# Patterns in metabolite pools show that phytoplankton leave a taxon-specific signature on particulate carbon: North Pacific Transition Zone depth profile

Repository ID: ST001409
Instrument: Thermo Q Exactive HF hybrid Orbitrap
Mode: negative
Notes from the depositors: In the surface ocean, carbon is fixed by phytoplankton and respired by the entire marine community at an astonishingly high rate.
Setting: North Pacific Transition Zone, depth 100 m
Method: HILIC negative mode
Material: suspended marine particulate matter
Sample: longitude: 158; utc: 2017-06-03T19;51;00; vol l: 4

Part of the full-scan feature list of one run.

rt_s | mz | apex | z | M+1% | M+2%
1178 | 97.040 | 1.7e5 | - | - | -
1178 | 189.078 | 1.7e5 | - | - | -
1178 | 119.024 | 1.6e5 | - | - | -
1178 | 137.035 | 1.5e5 | - | - | -
1178 | 188.939 | 1.5e5 | - | - | -
1178 | 173.046 | 1.3e5 | - | - | -
1178 | 91.039 | 1.1e5 | - | - | -
1178 | 103.998 | 9.9e4 | - | - | -
1179 | 107.933 | 1.4e5 | - | - | -
1181 | 61.010 | 1.8e5 | - | - | -
1181 | 64.000 | 1.5e5 | - | - | -
1181 | 80.011 | 1.4e5 | - | - | -
1181 | 213.073 | 9.8e4 | - | - | -
1182 | 96.008 | 1.2e5 | - | - | -
1182 | 167.836 | 8.8e4 | - | - | -
1184 | 61.004 | 2.6e5 | - | - | -
1184 | 98.973 | 1.3e5 | - | - | -
1185 | 171.067 | 2.5e5 | - | - | -
1185 | 147.067 | 1.9e5 | - | - | -
1185 | 162.067 | 1.6e5 | - | - | -
1185 | 157.015 | 1.0e5 | - | - | -
1185 | 116.906 | 1.0e5 | - | - | -
1186 | 227.555 | 2.2e5 | - | - | -
1187 | 288.887 | 1.2e5 | - | - | -
1188 | 88.987 | 8.3e4 | - | - | -
1189 | 91.039 | 1.0e5 | - | - | -
1190 | 216.831 | 1.1e5 | - | - | -
1191 | 61.998 | 1.9e5 | - | - | -
1191 | 65.013 | 1.3e5 | - | - | -
1192 | 61.018 | 4.4e5 | - | - | -
1192 | 88.003 | 1.2e5 | - | - | -
1192 | 167.057 | 9.7e4 | - | - | -
1194 | 118.941 | 3.2e5 | - | - | -
1194 | 159.067 | 2.1e5 | - | - | -
1194 | 213.073 | 1.1e5 | - | - | -
1195 | 143.071 | 1.4e5 | - | - | -
1195 | 138.019 | 1.2e5 | - | - | -
1197 | 227.557 | 2.2e5 | - | - | -
1198 | 61.008 | 1.4e5 | - | - | -
1198 | 223.798 | 1.3e5 | - | - | -
